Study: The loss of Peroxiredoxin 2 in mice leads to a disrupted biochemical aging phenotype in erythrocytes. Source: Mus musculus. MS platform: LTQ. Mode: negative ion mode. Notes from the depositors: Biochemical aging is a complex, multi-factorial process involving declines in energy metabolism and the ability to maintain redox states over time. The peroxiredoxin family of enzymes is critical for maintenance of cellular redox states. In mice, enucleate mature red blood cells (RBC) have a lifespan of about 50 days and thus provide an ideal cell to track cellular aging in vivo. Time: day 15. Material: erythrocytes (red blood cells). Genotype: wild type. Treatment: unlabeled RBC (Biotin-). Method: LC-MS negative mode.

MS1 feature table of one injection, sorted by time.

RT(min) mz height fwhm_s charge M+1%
4.99 456.3 5.4e3 2 - -
4.99 524.5 1.6e3 3 - -
4.99 376.5 1.5e3 5 - -
4.99 430.2 1.2e3 4 - -
4.99 290.1 1.0e3 3 - -
4.99 234.3 1.0e3 2 - -
4.99 584.8 1.0e3 3 - -
4.99 526.1 1.8e3 3 - -
4.99 419.4 1.4e3 2 - -
4.99 782.2 1.1e3 4 - -
4.99 833.6 1.0e3 4 - -
5.00 631.2 1.6e3 4 - -
5.00 302.0 1.6e3 7 - -
5.00 378.9 1.6e3 2 - -
5.00 736.3 1.4e3 3 - -
5.01 399.1 4.5e3 4 1 27
5.01 653.0 3.3e3 2 - -
5.01 258.9 1.7e3 3 - -
5.01 246.1 1.4e3 8 - -
5.02 338.7 3.8e3 3 - -
5.02 346.3 2.1e3 4 - -
5.02 348.4 1.2e3 5 - -
5.02 559.1 9.7e2 5 - -
5.03 266.4 9.1e3 2 - -
5.03 504.2 3.3e3 2 - -
5.03 265.3 3.3e3 2 - -
5.03 357.4 1.4e3 4 - -
5.03 325.2 6.8e3 2 - -
5.03 759.0 1.2e3 5 - -
5.04 365.3 1.5e3 5 - -
5.04 323.0 1.3e3 5 - -
5.04 482.5 1.2e3 4 - -
5.04 366.5 1.2e3 7 - -
5.04 492.7 1.1e3 2 - -
5.05 193.1 2.8e3 4 - -
5.05 372.7 1.9e3 9 - -
5.05 467.3 1.6e3 3 - -
5.05 260.3 1.5e3 7 - -
5.05 459.1 1.3e3 2 - -
5.05 540.7 1.1e3 4 - -
5.05 858.6 1.1e3 5 - -
5.05 577.2 9.8e2 3 - -
5.05 648.1 5.6e3 4 - -
5.05 261.2 5.4e3 3 - -
5.05 684.2 1.4e3 4 - -
5.05 483.3 1.2e3 4 - -
5.05 596.6 1.1e3 4 - -
5.05 523.7 1.1e3 9 - -
5.05 402.4 9.7e2 2 - -
5.06 212.2 6.5e3 4 - -
5.06 490.9 3.5e3 3 1 50
5.06 374.8 1.5e3 4 - -
5.06 351.3 1.3e3 5 - -
5.06 530.3 1.1e3 4 - -
5.06 722.6 1.0e3 4 - -
5.06 512.8 9.1e2 2 - -
5.07 298.4 8.0e3 3 - -
5.07 221.2 4.9e3 2 - -
5.07 385.3 2.5e3 2 - -
5.07 375.9 2.4e3 2 - -
5.07 294.2 2.4e3 3 - -
5.07 510.9 2.4e3 1 - -
5.07 497.3 2.0e3 10 - -
5.07 386.3 1.7e3 8 - -
5.07 468.2 1.3e3 8 - -
5.07 479.3 9.1e2 4 - -
5.08 299.3 1.1e4 2 1 29
5.08 311.3 9.7e3 2 - -
5.08 267.3 8.7e3 3 - -
5.08 454.1 4.2e3 2 - -
5.08 634.2 2.8e3 2 - -
5.08 649.1 2.2e3 2 - -
5.08 367.4 1.9e3 4 - -
5.08 509.0 1.4e3 4 - -
5.08 749.4 1.3e3 2 - -
5.08 822.3 1.3e3 3 - -
5.08 478.7 1.3e3 2 - -
5.08 502.3 1.0e3 3 - -
5.08 438.0 1.0e3 5 - -
5.08 466.1 1.0e3 4 - -
5.08 585.9 9.6e2 3 - -
5.08 144.4 6.6e3 5 - -
5.08 403.1 3.1e3 6 - -
5.08 793.9 2.9e3 4 - -
5.08 423.1 1.5e3 9 - -
5.08 486.8 1.4e3 3 - -
5.08 464.3 1.3e3 2 - -
5.08 477.3 1.3e3 5 - -
5.08 484.5 1.1e3 3 - -
5.08 456.2 1.1e3 3 - -
5.09 266.4 1.1e4 2 - -
5.09 795.4 1.7e3 3 - -
5.09 359.1 1.7e3 11 - -
5.09 506.2 1.4e3 7 - -
5.09 500.3 1.3e3 2 - -
5.09 276.0 1.1e3 8 - -
5.10 274.0 1.2e4 2 - -
5.10 327.3 7.8e3 4 - -
5.10 265.3 4.2e3 4 - -
5.10 363.2 2.9e3 4 - -
5.10 373.4 2.6e3 8 - -
5.10 218.2 2.0e3 9 - -
5.10 411.6 2.0e3 5 - -
5.10 308.4 1.6e3 5 - -
5.10 495.9 1.2e3 8 - -
5.10 516.5 1.2e3 4 - -
5.10 505.7 1.0e3 5 - -
5.11 122.4 1.2e4 5 - -
5.11 206.3 1.2e4 2 - -
5.11 379.0 7.3e3 3 - -
5.11 344.3 5.3e3 2 - -
5.11 394.0 1.5e3 4 - -
5.11 750.3 1.2e3 7 - -
5.11 663.1 1.2e3 2 - -
5.11 792.3 1.1e3 5 - -
5.11 485.7 9.8e2 5 - -
5.11 335.3 1.1e4 4 1 30
5.11 126.1 3.2e3 11 - -
5.11 423.5 3.0e3 3 - -
5.11 735.1 1.4e3 4 - -
5.11 698.0 1.3e3 3 - -
5.11 508.2 1.2e3 6 - -
5.11 421.3 1.1e3 4 - -
5.11 729.3 1.1e3 2 - -
5.11 558.1 1.0e3 7 - -
5.11 791.4 9.8e2 4 - -
5.11 767.5 9.7e2 4 - -
5.12 763.7 2.4e3 2 - -
5.12 820.2 2.3e3 3 - -
5.12 722.7 2.2e3 3 - -
5.12 524.6 2.0e3 4 - -
5.12 511.1 1.7e3 6 - -
5.12 350.3 1.5e3 3 - -
5.12 465.6 1.3e3 4 - -
5.12 810.3 1.3e3 4 - -
5.12 525.6 1.2e3 4 - -
5.12 762.7 1.1e3 3 - -
5.13 362.3 3.6e3 4 - -
5.13 795.2 2.2e3 3 - -
5.13 429.2 1.8e3 5 - -
5.13 456.8 1.7e3 5 - -
5.13 844.2 1.3e3 7 - -
5.13 901.8 1.2e3 10 - -
5.13 585.3 1.2e3 4 - -
5.14 273.2 6.2e3 2 - -
5.14 292.2 4.2e3 6 - -
5.14 540.3 2.1e3 3 - -
5.14 366.1 1.9e3 4 - -
5.14 495.0 1.3e3 6 - -
5.14 479.2 1.1e3 4 - -
5.14 482.9 1.1e3 4 - -
5.14 559.5 9.1e2 6 - -
5.14 263.1 1.2e4 2 - -
5.14 476.7 1.9e3 3 - -
5.14 419.5 1.6e3 4 - -
5.14 410.8 1.4e3 3 - -
5.14 420.6 1.3e3 3 - -
5.14 541.3 1.3e3 4 - -
5.14 749.1 1.2e3 3 - -
5.15 389.6 1.2e4 2 - -
5.15 376.0 9.3e3 2 - -
5.15 375.2 4.9e3 3 - -
5.15 501.3 3.1e3 2 - -
5.15 806.8 1.2e3 4 - -
5.15 576.1 9.8e2 3 - -
5.16 364.1 5.9e3 4 - -
5.16 231.1 2.9e3 9 - -
5.16 302.2 2.7e3 3 - -
5.16 428.4 2.4e3 6 - -
5.16 848.5 1.5e3 4 - -
5.16 796.2 1.2e3 1 - -
5.16 518.4 1.1e3 3 - -
5.16 421.7 1.1e3 3 - -
5.16 718.2 9.4e2 6 - -
5.17 316.7 1.3e4 7 - -
5.17 324.5 3.2e3 3 - -
5.17 502.6 2.1e3 5 - -
5.17 532.3 1.0e3 3 - -
5.17 265.3 7.4e3 2 - -
5.17 352.5 3.6e3 7 - -
5.17 426.2 2.4e3 2 - -
5.17 494.2 2.1e3 4 - -
5.17 420.1 1.6e3 3 - -
5.17 436.1 1.5e3 3 - -
5.17 658.3 1.4e3 5 - -
5.17 395.6 1.4e3 4 - -
5.17 749.5 1.1e3 3 - -
5.18 291.3 9.7e3 2 - -
5.18 380.3 5.0e3 2 - -
5.18 488.3 3.5e3 3 - -
5.18 351.0 2.7e3 5 - -
5.18 406.8 2.3e3 3 - -
5.18 458.4 1.9e3 5 - -
5.18 408.3 1.5e3 3 - -
5.18 835.3 1.5e3 6 - -
5.18 579.5 1.0e3 3 - -
5.19 355.3 6.6e3 3 - -
5.19 288.2 3.3e3 2 - -
5.19 409.5 3.0e3 7 - -
5.19 280.4 2.3e3 3 - -
5.19 748.0 1.5e3 3 - -
5.19 555.4 1.4e3 5 - -
5.19 869.5 1.3e3 4 - -
5.19 761.5 1.2e3 3 - -
5.19 580.4 1.1e3 3 - -
5.19 534.7 9.1e2 6 - -
5.19 464.9 1.1e4 3 1 19
5.19 268.5 5.0e3 3 - -
5.19 416.3 4.7e3 3 - -
5.19 356.4 3.1e3 7 - -
5.19 196.1 2.7e3 9 - -
5.19 583.5 2.5e3 6 - -
5.19 709.9 2.0e3 4 - -
5.19 477.4 2.0e3 2 - -
5.19 142.1 2.0e3 5 - -
5.19 846.2 1.3e3 10 - -
5.19 758.3 1.2e3 4 - -
5.19 730.3 9.3e2 9 - -
5.20 305.2 9.1e3 3 - -
5.20 396.4 2.2e3 5 - -
5.20 844.4 1.2e3 2 - -
5.21 404.2 1.2e4 2 - -
5.21 399.2 1.2e4 2 - -
5.21 374.0 2.9e3 6 - -
5.21 244.2 2.9e3 6 - -
5.21 217.2 2.7e3 5 - -
5.21 422.4 2.1e3 5 - -
5.21 348.3 2.1e3 6 - -
5.21 830.4 1.5e3 3 - -
5.21 873.2 1.2e3 8 - -
5.22 398.2 1.2e4 2 - -
5.22 385.1 9.3e3 2 - -
5.22 264.3 5.0e3 10 - -
5.22 678.1 4.9e3 2 1 51
5.22 770.1 3.4e3 2 - -
5.22 808.2 3.3e3 3 1 68
5.22 156.4 3.1e3 7 - -
5.22 623.3 2.8e3 2 - -
5.22 140.4 2.6e3 3 - -
5.22 248.3 2.4e3 2 - -
5.22 664.0 2.2e3 2 - -
5.22 876.6 2.0e3 9 1 65
5.22 824.1 2.0e3 3 - -
5.22 766.6 1.8e3 5 - -
5.22 847.2 1.7e3 7 - -
5.22 872.3 1.3e3 4 - -
5.22 535.4 1.2e3 4 - -
5.22 219.2 5.8e3 18 - -
5.22 530.2 5.3e3 3 - -
5.22 427.2 3.0e3 5 - -
5.22 259.3 2.7e3 7 - -
5.22 496.4 1.9e3 6 - -
5.23 393.2 5.1e3 3 - -
5.23 413.3 4.7e3 3 - -
5.23 236.2 4.2e3 4 - -
5.23 654.0 3.0e3 3 - -
5.23 470.2 2.7e3 4 - -
5.23 467.2 2.2e3 6 - -
5.23 509.5 1.7e3 3 - -
5.23 868.1 1.6e3 4 - -
5.23 552.5 1.5e3 5 - -
5.23 715.3 1.1e3 4 - -
5.24 525.2 8.7e3 2 - -
5.24 369.4 7.4e3 2 - -
5.24 570.2 6.1e3 3 1 35
5.24 511.4 5.8e3 1 1 34
5.24 321.4 5.6e3 4 - -
5.24 649.9 5.3e3 3 - -
5.24 370.4 4.9e3 2 - -
5.24 516.3 4.0e3 3 - -
5.24 648.9 3.7e3 4 - -
5.24 613.0 2.9e3 3 - -
5.24 423.3 2.7e3 3 - -
5.24 510.3 2.7e3 2 - -
5.24 513.5 2.7e3 3 - -
5.24 614.0 2.4e3 2 - -
5.24 304.4 1.3e3 4 - -
5.24 443.7 1.1e4 6 - -
5.24 268.5 8.0e3 4 - -
5.24 448.6 6.1e3 4 - -
5.24 515.5 5.5e3 2 - -
5.24 488.7 5.0e3 3 - -
5.24 438.2 4.5e3 2 - -
5.24 388.2 3.6e3 3 - -
5.24 374.3 3.0e3 8 - -
5.24 697.1 2.6e3 3 - -
5.24 553.5 1.4e3 2 - -
5.24 771.7 1.0e3 3 - -
5.24 691.7 1.0e3 2 - -
5.25 289.1 1.2e4 4 - -
5.25 488.1 1.2e4 2 - -
5.25 262.2 1.1e4 2 - -
5.25 454.3 1.1e4 2 - -
5.25 122.3 1.1e4 6 - -
5.25 415.2 7.9e3 3 - -
5.25 443.2 6.6e3 3 - -
5.25 554.6 5.7e3 3 1 56
5.25 761.3 5.6e3 3 - -
5.25 407.5 5.4e3 7 - -
5.25 428.3 3.6e3 3 - -
5.25 170.2 3.3e3 19 - -
5.25 482.1 3.2e3 3 - -
5.25 437.2 2.9e3 8 - -
5.25 871.2 2.5e3 3 - -
5.25 670.3 2.0e3 3 - -
5.25 774.5 1.9e3 3 - -
5.25 493.2 1.5e3 9 - -
5.25 549.5 1.3e3 2 - -
5.26 417.2 1.0e4 4 - -
5.26 464.5 9.1e3 2 - -
5.26 480.0 6.8e3 3 - -
5.26 111.1 4.1e3 8 - -
5.26 436.5 3.8e3 3 - -
5.26 420.6 3.1e3 3 - -
5.26 537.4 2.8e3 2 - -
5.26 680.1 2.2e3 4 - -
5.26 650.8 2.1e3 4 - -
5.26 931.9 1.9e3 3 - -
5.26 638.3 1.6e3 3 - -
5.27 371.1 1.1e4 6 - -
5.27 358.2 1.1e4 3 - -
5.27 132.3 5.4e3 10 - -
5.27 559.5 4.6e3 2 1 55
5.27 344.2 4.1e3 7 - -
5.27 306.2 3.2e3 3 - -
5.27 100.2 2.9e3 6 - -
5.27 567.3 2.9e3 3 - -
5.27 538.2 2.6e3 3 - -
5.27 730.4 2.1e3 2 - -
5.27 694.4 1.4e3 6 - -
5.27 270.4 7.8e3 4 - -
5.27 197.2 5.8e3 3 - -
5.27 487.4 5.6e3 4 - -
5.27 128.2 5.3e3 2 - -
5.27 505.3 4.5e3 3 - -
5.27 529.3 3.3e3 2 - -
5.27 352.2 2.3e3 2 - -
5.28 286.3 1.3e4 2 - -
5.28 272.4 1.3e4 3 - -
5.28 220.3 9.8e3 3 - -
5.28 131.1 8.3e3 6 - -
5.28 245.1 7.3e3 3 - -
5.28 125.1 6.2e3 8 - -
5.28 335.5 5.3e3 3 - -
5.28 531.3 4.0e3 4 - -
5.28 822.3 3.6e3 3 - -
5.29 356.2 1.3e4 3 - -
5.29 844.9 1.3e4 1 - -
5.29 127.2 1.2e4 2 - -
5.29 136.3 1.2e4 2 - -
5.29 433.4 1.2e4 3 1 42
5.29 450.3 1.2e4 3 - -
5.29 535.1 1.0e4 2 - -
5.29 619.4 1.0e4 3 - -
5.29 232.3 1.0e4 4 - -
5.29 693.2 9.4e3 4 - -
5.29 353.3 8.7e3 7 - -
5.29 248.4 8.5e3 4 - -
5.29 168.3 8.5e3 2 - -
5.29 516.8 7.7e3 3 - -
5.29 154.2 7.4e3 2 - -
5.29 354.6 7.2e3 3 - -
5.29 349.2 6.2e3 5 - -
5.29 869.3 4.6e3 4 - -
5.29 563.3 4.5e3 2 - -
5.29 718.8 3.6e3 3 - -
5.29 303.2 1.2e4 2 - -
5.29 294.2 1.1e4 2 - -
5.29 376.2 9.9e3 3 - -
5.29 363.3 9.7e3 2 - -
5.29 392.4 9.7e3 4 - -
5.29 527.3 9.2e3 2 - -
5.29 342.5 9.1e3 2 - -
5.29 866.1 8.5e3 3 - -
5.29 138.2 8.4e3 8 - -
5.29 160.2 7.2e3 3 - -
5.29 760.6 7.1e3 6 - -
5.29 534.1 7.0e3 3 - -
5.29 374.9 6.7e3 2 - -
5.29 391.4 6.5e3 4 - -
5.29 847.6 6.1e3 5 1 69
5.29 177.2 5.9e3 6 - -
5.29 247.1 5.7e3 2 - -
5.29 521.3 5.2e3 3 - -
5.29 806.0 4.9e3 3 - -
5.29 742.7 4.8e3 4 - -
5.29 510.3 4.8e3 2 - -
5.29 744.4 4.5e3 4 - -
5.29 669.4 4.5e3 2 - -
5.29 821.3 4.3e3 6 - -
5.29 541.2 3.9e3 3 - -
5.29 539.1 3.8e3 4 - -
5.29 633.8 3.4e3 2 - -
5.29 777.4 3.1e3 3 - -
5.29 731.5 2.8e3 10 - -
5.30 501.2 1.3e4 2 - -
5.30 548.5 1.1e4 3 - -
5.30 432.3 8.7e3 4 - -
5.30 477.3 8.5e3 5 - -
5.30 836.3 6.9e3 2 - -
